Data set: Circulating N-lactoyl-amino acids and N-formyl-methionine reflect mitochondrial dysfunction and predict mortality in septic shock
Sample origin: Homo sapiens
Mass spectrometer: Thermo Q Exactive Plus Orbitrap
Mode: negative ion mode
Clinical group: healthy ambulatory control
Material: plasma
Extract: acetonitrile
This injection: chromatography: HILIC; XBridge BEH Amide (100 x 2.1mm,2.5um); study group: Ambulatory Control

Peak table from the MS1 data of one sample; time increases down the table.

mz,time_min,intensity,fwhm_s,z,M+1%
115.015,3.17,1.6e5,8,-,-
252.946,3.17,1.6e5,7,-,-
303.083,3.17,1.2e5,11,-,-
191.107,3.17,7.1e4,15,-,-
425.120,3.17,5.6e4,6,-,-
195.087,3.17,5.1e4,8,-,-
110.899,3.19,2.9e5,17,-,-
201.027,3.19,2.5e5,8,-,-
484.283,3.19,2.5e5,11,1,32
269.151,3.19,2.0e5,7,-,-
281.106,3.19,1.9e5,7,-,-
92.026,3.19,1.7e5,14,-,-
158.021,3.19,1.6e5,8,-,-
132.900,3.19,1.3e5,18,-,-
222.033,3.19,1.1e5,7,-,-
339.050,3.19,9.0e4,6,-,-
227.104,3.19,8.8e4,7,-,-
283.103,3.19,7.2e4,7,-,-
194.906,3.19,6.7e4,13,-,-
244.059,3.19,6.7e4,7,-,-
281.192,3.19,5.6e4,7,-,-
367.153,3.19,5.4e4,11,-,-
495.199,3.19,5.3e4,6,-,-
236.057,3.19,5.0e4,12,-,-
132.954,3.19,4.6e4,15,-,-
196.843,3.19,3.4e4,6,-,-
96.970,3.21,7.7e5,13,-,-
188.035,3.21,7.3e5,9,1,13
197.068,3.21,6.6e5,11,1,8
280.037,3.21,4.2e5,9,-,-
293.997,3.21,3.9e5,9,-,-
221.030,3.21,3.8e5,11,-,-
265.061,3.21,3.3e5,12,-,-
210.842,3.21,3.2e5,12,-,-
266.804,3.21,3.1e5,12,-,-
178.042,3.21,3.1e5,7,-,-
154.881,3.21,2.8e5,11,-,-
208.845,3.21,2.5e5,12,-,-
343.995,3.21,2.5e5,14,-,-
110.025,3.21,2.4e5,9,-,-
219.037,3.21,2.3e5,12,-,-
144.045,3.21,2.2e5,11,-,-
284.775,3.21,2.1e5,12,-,-
147.030,3.21,2.1e5,13,-,-
212.839,3.21,1.9e5,11,-,-
93.010,3.21,1.7e5,133,-,-
281.020,3.21,1.7e5,8,-,-
258.992,3.21,1.7e5,14,-,-
326.759,3.21,1.6e5,12,-,-
159.030,3.21,1.5e5,28,-,-
200.056,3.21,1.5e5,9,-,-
281.023,3.21,1.4e5,9,-,-
383.013,3.21,1.4e5,8,-,-
136.028,3.21,1.1e5,8,-,-
371.106,3.21,1.0e5,15,-,-
344.730,3.21,9.4e4,9,-,-
301.051,3.21,9.4e4,13,-,-
140.035,3.21,9.1e4,12,-,-
204.030,3.21,8.8e4,9,-,-
173.057,3.21,8.3e4,13,-,-
581.240,3.21,8.2e4,9,-,-
168.858,3.21,8.2e4,11,-,-
257.151,3.21,8.2e4,13,-,-
228.813,3.21,7.8e4,8,-,-
135.971,3.21,7.5e4,14,-,-
246.044,3.21,7.3e4,13,-,-
327.145,3.21,6.2e4,8,-,-
458.651,3.21,5.8e4,6,-,-
82.030,3.21,5.3e4,14,-,-
245.012,3.21,5.2e4,9,-,-
108.046,3.21,5.2e4,44,-,-
70.261,3.21,5.0e4,5,-,-
192.088,3.21,4.8e4,15,-,-
267.135,3.21,4.6e4,11,-,-
171.832,3.21,4.4e4,14,-,-
99.009,3.23,5.8e5,17,-,-
255.135,3.23,5.5e5,14,1,13
268.801,3.23,5.4e5,12,-,-
245.026,3.23,4.1e5,8,-,-
270.798,3.23,3.9e5,11,-,-
193.062,3.23,3.4e5,12,-,-
135.895,3.23,3.3e5,14,-,-
98.967,3.23,2.9e5,12,-,-
145.014,3.23,2.2e5,15,-,-
217.027,3.23,2.0e5,11,-,-
257.078,3.23,1.5e5,9,-,-
286.772,3.23,1.4e5,12,-,-
272.796,3.23,1.3e5,9,-,-
170.997,3.23,1.2e5,13,-,-
282.033,3.23,1.2e5,9,-,-
175.025,3.23,1.2e5,17,-,-
367.103,3.23,1.1e5,8,-,-
208.062,3.23,9.8e4,11,-,-
211.098,3.23,9.7e4,11,-,-
257.043,3.23,9.2e4,11,-,-
386.715,3.23,9.1e4,8,-,-
226.816,3.23,8.9e4,12,-,-
342.734,3.23,8.8e4,12,-,-
324.762,3.23,8.6e4,9,3,43
186.077,3.23,8.6e4,11,-,-
231.028,3.23,8.4e4,14,-,-
224.819,3.23,8.4e4,11,-,-
152.035,3.23,8.4e4,12,-,-
216.088,3.23,8.3e4,13,-,-
257.176,3.23,8.1e4,12,-,-
433.236,3.23,7.9e4,13,-,-
239.040,3.23,7.8e4,6,-,-
90.010,3.23,7.8e4,47,-,-
77.039,3.23,7.6e4,9,-,-
221.053,3.23,7.0e4,11,-,-
476.182,3.23,6.7e4,13,-,-
373.102,3.23,6.3e4,13,-,-
277.096,3.23,6.3e4,11,-,-
83.014,3.23,6.1e4,13,-,-
385.010,3.23,5.8e4,7,-,-
442.677,3.23,5.7e4,8,-,-
269.176,3.23,5.5e4,12,-,-
221.034,3.23,5.5e4,11,-,-
249.088,3.23,4.9e4,13,-,-
202.072,3.23,4.8e4,10,-,-
214.837,3.23,4.7e4,8,-,-
300.749,3.23,4.5e4,11,-,-
202.961,3.23,4.4e4,12,-,-
346.118,3.23,4.3e4,9,-,-
185.045,3.23,3.6e4,9,-,-
170.046,3.23,3.5e4,12,-,-
281.175,3.23,3.4e4,13,-,-
108.902,3.25,4.5e5,18,-,-
71.014,3.25,3.8e5,17,-,-
197.032,3.25,2.7e5,8,-,-
279.052,3.25,2.6e5,11,-,-
179.048,3.25,1.9e5,8,-,-
247.022,3.25,1.7e5,8,-,-
149.045,3.25,1.5e5,12,-,-
261.088,3.25,1.4e5,7,-,-
162.842,3.25,1.2e5,17,-,-
329.153,3.25,1.1e5,12,-,-
282.778,3.25,1.0e5,12,-,-
291.084,3.25,9.8e4,9,-,-
261.008,3.25,9.7e4,9,-,-
191.029,3.25,9.6e4,12,-,-
384.718,3.25,9.1e4,7,-,-
271.192,3.25,7.8e4,9,-,-
277.033,3.25,7.7e4,7,-,-
129.024,3.25,7.6e4,13,-,-
211.061,3.25,7.4e4,9,-,-
167.837,3.25,7.0e4,15,-,-
166.861,3.25,6.7e4,8,-,-
191.027,3.25,6.5e4,13,-,-
330.754,3.25,6.2e4,11,-,-
265.070,3.25,6.2e4,8,-,-
245.139,3.25,6.1e4,12,-,-
251.004,3.25,6.0e4,13,-,-
199.007,3.25,6.0e4,13,-,-
443.257,3.25,6.0e4,18,-,-
132.045,3.25,5.9e4,8,-,-
190.932,3.25,5.6e4,9,-,-
291.075,3.25,5.4e4,6,-,-
340.736,3.25,5.3e4,11,-,-
128.971,3.25,5.1e4,8,-,-
123.902,3.25,4.8e4,17,-,-
182.082,3.25,4.7e4,14,-,-
327.067,3.25,4.6e4,13,-,-
213.041,3.25,3.0e4,11,-,-
190.054,3.27,6.1e5,13,1,10
279.099,3.27,4.1e5,13,1,21
397.150,3.27,2.8e5,14,1,20
113.049,3.27,2.5e5,9,-,-
313.120,3.27,2.1e5,13,1,19
293.176,3.27,2.0e5,15,1,25
328.757,3.27,1.5e5,12,-,-
302.066,3.27,1.4e5,11,-,-
267.109,3.27,1.2e5,8,-,-
188.093,3.27,1.2e5,14,-,-
351.218,3.27,1.2e5,12,-,-
275.036,3.27,1.1e5,14,-,-
137.892,3.27,1.0e5,15,-,-
271.041,3.27,9.9e4,13,-,-
175.001,3.27,9.7e4,9,-,-
182.032,3.27,9.1e4,14,-,-
398.104,3.27,9.1e4,13,-,-
199.002,3.27,8.9e4,13,-,-
283.192,3.27,8.4e4,12,-,-
300.068,3.27,8.4e4,13,-,-
219.025,3.27,7.5e4,12,-,-
345.155,3.27,7.3e4,11,-,-
433.127,3.27,7.1e4,12,-,-
110.036,3.27,7.0e4,12,-,-
134.897,3.27,6.9e4,11,-,-
262.060,3.27,6.6e4,12,-,-
169.834,3.27,6.6e4,15,-,-
273.057,3.27,6.5e4,11,-,-
444.674,3.27,5.7e4,7,-,-
402.689,3.27,5.4e4,8,-,-
259.027,3.27,5.0e4,6,-,-
309.101,3.27,4.9e4,12,-,-
129.023,3.27,4.6e4,13,-,-
288.770,3.27,4.5e4,12,-,-
112.896,3.27,4.4e4,15,-,-
167.021,3.27,4.3e4,9,-,-
